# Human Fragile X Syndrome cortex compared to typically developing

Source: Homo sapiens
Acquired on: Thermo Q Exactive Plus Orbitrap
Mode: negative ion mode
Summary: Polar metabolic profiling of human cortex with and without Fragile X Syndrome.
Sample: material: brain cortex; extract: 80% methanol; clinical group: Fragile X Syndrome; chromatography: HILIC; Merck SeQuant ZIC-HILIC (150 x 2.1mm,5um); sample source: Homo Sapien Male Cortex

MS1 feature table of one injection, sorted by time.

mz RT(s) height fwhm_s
353.076 551 7.7e4 21
620.138 551 7.1e4 14
118.050 551 5.4e4 23
230.022 551 5.1e4 16
326.961 551 4.1e4 13
207.955 551 4.1e4 10
218.067 551 3.9e4 13
309.019 551 3.1e4 9
144.066 551 3.0e4 9
331.126 551 3.0e4 23
287.050 552 3.3e5 9
298.070 553 2.4e5 21
123.044 553 2.0e5 330
132.034 553 8.7e4 7
287.038 553 6.7e4 8
159.102 553 5.4e4 36
215.067 553 4.8e4 14
185.056 553 4.6e4 23
336.999 553 3.6e4 25
100.039 553 3.6e4 17
256.094 553 3.1e4 21
190.017 554 3.0e5 22
154.011 554 2.7e5 16
302.534 554 1.2e5 16
106.040 554 1.2e5 9
243.098 554 7.1e4 19
308.099 554 6.2e4 17
628.057 554 6.1e4 13
122.024 554 4.5e4 23
137.060 554 4.4e4 26
110.035 554 3.8e4 14
428.057 554 3.8e4 9
126.055 554 3.7e4 22
131.070 554 3.2e4 20
249.984 554 3.1e4 16
169.985 554 3.1e4 7
113.034 554 3.0e4 7
323.028 556 2.6e5 19
613.140 556 2.3e5 22
119.022 556 6.5e4 17
189.131 556 5.0e4 53
194.004 556 3.4e4 10
113.060 556 3.0e4 27
203.067 557 1.5e5 17
146.027 557 5.6e4 16
166.014 557 4.5e4 17
246.968 557 4.1e4 16
295.020 557 3.1e4 10
177.039 559 1.2e5 27
251.003 559 5.8e4 12
328.981 559 5.5e4 10
231.118 559 5.1e4 15
144.029 559 4.5e4 17
171.066 559 4.5e4 29
206.162 559 4.4e4 30
135.044 559 4.3e4 36
199.133 559 3.4e4 20
166.065 559 3.3e4 23
149.060 559 3.1e4 19
280.104 559 5.7e4 18
154.946 560 9.8e4 14
296.038 560 7.1e4 19
198.953 560 4.2e4 22
309.047 560 3.8e4 9
99.007 562 2.6e5 22
172.957 562 1.7e5 16
342.071 562 5.7e4 19
162.040 562 5.7e4 19
295.031 562 5.1e4 10
174.114 562 3.6e4 7
345.214 562 3.4e4 15
208.028 562 3.3e4 16
233.078 563 3.5e5 19
87.007 563 2.9e5 13
173.008 563 9.7e4 22
242.078 563 8.4e4 21
172.024 563 8.0e4 16
86.023 563 6.5e4 22
497.102 563 7.1e4 19
229.083 564 2.1e5 12
260.089 564 2.0e5 13
295.966 564 4.7e4 9
161.993 564 4.6e4 17
317.110 564 3.5e4 22
215.128 564 3.2e4 9
444.032 564 3.1e4 7
150.055 564 3.1e4 16
303.013 565 1.2e5 9
290.099 565 8.2e4 22
340.997 565 4.8e4 8
324.945 565 3.5e4 19
234.081 565 3.2e4 19
268.050 565 3.1e4 13
171.040 566 1.2e5 17
145.013 566 1.2e5 10
111.008 566 1.1e5 20
217.989 566 9.8e4 13
278.034 566 7.0e4 17
400.990 566 6.5e4 7
221.012 566 5.3e4 18
185.117 566 4.6e4 42
381.091 566 4.1e4 16
113.034 566 3.8e4 10
289.116 566 3.4e4 12
260.999 566 3.1e4 12
106.040 567 2.2e5 6
281.031 567 1.5e5 13
275.125 567 1.4e5 14
243.027 567 9.8e4 22
312.891 567 4.4e4 6
108.019 567 3.8e4 26
331.034 567 3.7e4 13
192.022 567 3.7e4 16
297.956 568 1.1e5 7
241.012 568 9.1e4 18
361.018 568 5.3e4 6
264.066 568 3.7e4 16
259.971 569 1.6e5 12
253.050 569 1.4e5 15
234.913 569 1.1e5 6
396.115 569 7.3e4 15
252.924 569 6.7e4 6
109.039 569 5.9e4 55
78.965 569 5.4e4 26
279.945 569 5.3e4 7
189.051 569 5.2e4 10
151.983 569 4.3e4 15
83.012 569 4.3e4 30
399.904 569 3.6e4 9
199.097 569 3.2e4 30
119.034 569 3.1e4 36
287.995 569 3.1e4 6
338.989 569 3.1e4 6
420.964 569 3.1e4 9
347.040 569 2.7e5 20
399.046 569 7.2e4 8
325.078 569 4.8e4 15
168.990 570 3.2e5 28
209.030 570 1.7e5 19
120.011 570 1.7e5 17
231.027 570 1.4e5 10
357.948 570 9.9e4 10
314.880 570 9.2e4 12
266.968 570 8.8e4 7
377.922 570 8.0e4 10
240.020 570 7.5e4 15
455.912 570 5.7e4 13
463.114 570 5.7e4 16
136.032 570 5.6e4 13
330.953 570 3.9e4 6
357.936 570 3.4e4 13
336.993 570 5.8e4 6
199.001 572 1.1e5 13
686.124 572 7.8e4 15
300.040 572 5.7e4 12
335.966 572 5.6e4 14
445.017 572 4.9e4 13
480.113 572 4.2e4 19
232.130 572 4.1e4 19
133.991 572 3.8e4 9
155.107 572 3.2e4 10
202.119 572 3.0e4 15
170.996 573 1.5e5 97
307.007 573 6.4e4 16
270.094 573 4.7e4 17
359.056 573 4.6e4 13
442.052 573 3.9e4 22
455.925 573 3.2e4 12
220.046 573 3.0e4 13
479.870 573 5.0e4 16
500.931 575 4.2e4 13
113.023 575 3.4e4 28
296.983 575 3.1e4 10
239.034 575 3.1e4 19
574.962 575 3.6e4 13
245.114 576 2.2e5 19
219.978 576 2.0e5 16
326.989 576 1.2e5 14
382.136 576 7.1e4 19
209.012 576 6.1e4 22
367.067 576 5.4e4 15
672.939 576 4.8e4 12
114.055 577 3.1e5 52
457.888 577 2.1e5 14
288.997 577 6.6e4 8
359.911 577 3.5e4 14
433.942 578 5.1e4 14
121.028 579 3.3e5 72
531.920 579 6.1e4 10
152.926 579 5.7e4 25
196.894 579 4.7e4 16
173.117 579 4.1e4 33
555.865 579 6.8e4 12
198.917 580 1.9e5 36
136.948 580 1.3e5 32
78.935 580 8.5e4 10
216.916 580 6.3e4 20
93.016 580 4.8e4 33
294.928 580 4.6e4 6
276.084 581 3.4e4 29
78.955 582 2.2e5 9
610.800 582 1.6e5 14
118.950 582 1.2e5 24
416.842 582 9.4e4 12
135.944 582 8.6e4 19
207.044 582 7.9e4 17
488.877 582 7.7e4 14
89.020 582 6.1e4 9
223.064 582 3.8e4 6
214.882 582 3.3e4 7
171.065 582 3.3e4 9
448.911 582 3.0e4 10
398.886 583 8.9e4 12
217.119 583 8.5e4 14
219.062 583 7.6e4 23
231.135 583 7.0e4 15
201.051 583 6.0e4 23
474.813 583 6.0e4 24
266.088 583 3.9e4 20
448.340 583 3.7e4 9
426.819 583 3.6e4 12
510.861 583 3.3e4 14
732.723 583 3.2e4 10
316.869 585 3.0e5 14
390.900 585 2.3e5 18
163.024 585 9.7e4 29
298.859 585 8.3e4 14
308.058 585 7.0e4 29
380.945 585 6.4e4 15
103.002 585 5.9e4 13
235.075 585 4.8e4 20
151.039 585 3.8e4 7
140.015 585 3.5e4 6
136.961 585 3.5e4 17
137.939 585 3.3e4 10
222.058 585 3.2e4 14
228.062 585 3.0e4 20
178.939 586 3.0e5 26
554.779 586 6.6e4 14
162.957 586 5.8e4 142
127.075 586 5.7e4 45
199.133 586 4.1e4 16
288.131 586 2.9e4 16
412.870 588 2.0e5 22
96.978 588 1.6e5 6
552.959 588 8.9e4 13
534.805 588 8.3e4 18
634.745 588 5.3e4 9
108.019 588 3.8e4 17
74.989 588 3.5e4 13
388.821 588 3.3e4 13
436.828 588 1.9e5 18
71.012 589 2.3e5 10
134.027 589 1.2e5 19
478.922 589 5.8e4 19
186.114 589 3.7e4 7
254.937 589 3.1e4 16
508.933 589 7.6e4 16
374.957 589 4.8e4 13
232.990 589 4.2e4 17
319.037 590 2.9e5 18
412.883 590 1.4e5 23
410.956 590 1.0e5 16
652.756 590 6.7e4 14
96.975 590 6.7e4 14
133.020 590 5.9e4 7
276.980 590 5.5e4 11
330.879 590 4.8e4 20
448.801 590 3.5e4 3
278.975 590 3.0e4 7
115.075 592 2.9e5 50
182.996 592 1.0e5 21
107.035 592 5.4e4 6
118.050 592 4.4e4 10
233.191 592 3.8e4 4
133.991 592 3.2e4 10
215.128 592 3.1e4 7
238.977 593 3.3e5 11
133.018 593 2.0e5 20
96.974 593 1.8e5 25
133.008 593 1.8e5 9
176.942 593 6.8e4 9
260.125 593 5.4e4 29
148.043 593 4.4e4 24
173.117 593 4.3e4 16
83.012 593 3.9e4 6
133.002 593 3.6e4 17
296.895 593 3.4e4 24
263.024 593 3.3e4 9
333.043 594 3.0e4 7
210.007 595 7.6e4 16
132.056 595 5.9e4 6
232.102 595 4.8e4 16
199.097 595 4.3e4 9
395.130 595 3.8e4 16
454.839 595 3.2e4 13
274.025 595 8.8e4 11
349.022 595 4.2e4 19
290.981 595 3.3e4 10
275.022 596 2.9e5 13
106.040 596 1.9e5 13
96.959 596 1.9e5 17
409.146 596 8.5e4 10
237.980 596 7.1e4 13
623.100 596 7.0e4 10
408.992 596 4.9e4 15
232.902 596 4.9e4 25
615.922 596 4.8e4 10
135.044 596 4.5e4 17
117.074 596 3.5e4 7
351.038 596 3.4e4 13
83.024 596 3.1e4 7
255.075 596 3.0e4 9
423.161 596 1.0e5 29
517.946 596 6.1e4 9
312.978 596 4.3e4 17
613.960 596 3.3e4 11
302.147 596 3.2e4 17
434.851 596 3.1e4 17
71.012 598 2.5e5 6
189.003 598 1.9e5 17
72.992 598 1.2e5 21
579.074 598 1.1e5 9
297.019 598 1.1e5 9
446.057 598 9.5e4 17
179.046 598 9.1e4 9
256.910 598 8.7e4 7
494.001 598 8.4e4 12
394.846 598 7.5e4 9
431.039 598 7.2e4 9
337.078 598 5.9e4 14
437.177 598 5.3e4 13
289.050 598 5.0e4 11
96.999 598 4.7e4 13
171.065 598 4.5e4 9
394.996 598 4.2e4 9
271.023 598 3.5e4 20
196.894 598 3.2e4 14
402.995 598 2.0e5 13
238.907 598 3.7e4 9
637.905 598 3.0e4 10
199.001 599 1.8e5 16
446.977 599 1.3e5 9
238.899 599 8.3e4 7
549.063 599 6.0e4 10
287.029 599 5.9e4 6
336.887 599 4.8e4 17
298.156 599 4.6e4 13
133.030 599 4.1e4 9
316.877 599 4.0e4 6
496.933 599 3.2e4 6
435.055 599 3.1e4 9
265.148 599 1.4e5 43
296.869 599 1.3e5 8
396.023 599 4.1e4 11
434.864 599 4.0e4 19
437.979 599 3.7e4 9
315.879 599 3.4e4 9
515.984 599 3.2e4 10
314.880 600 3.1e5 10
316.954 600 2.3e5 7
255.913 600 1.5e5 7
398.956 600 1.4e5 7
369.977 600 1.3e5 7
237.902 600 1.0e5 9
417.021 600 9.1e4 8
202.942 600 8.9e4 11
80.964 600 8.9e4 49
156.935 600 8.3e4 11
110.999 600 6.5e4 21
315.958 600 4.6e4 9
276.895 600 3.6e4 14
308.992 600 3.5e4 10
127.003 600 3.1e4 9
389.015 600 3.0e4 10
661.074 601 2.3e5 17
535.038 601 2.0e5 9
397.079 601 8.1e4 13
379.069 601 7.7e4 14
429.943 601 3.4e4 6
562.040 601 2.9e4 9
132.029 602 3.2e5 6
125.023 602 2.9e5 10
193.035 602 2.7e5 14
339.200 602 1.6e5 19
226.996 602 1.6e5 13
367.010 602 1.6e5 9
297.153 602 1.5e5 17
225.061 602 1.3e5 12
194.022 602 6.0e4 14
256.917 602 5.6e4 7
209.012 602 5.6e4 17
139.006 602 4.9e4 11
93.016 602 4.7e4 7
83.012 602 4.4e4 7
250.039 602 4.1e4 20
237.988 602 3.9e4 7
477.082 602 3.7e4 7
266.151 602 3.5e4 21
695.077 602 3.2e4 11
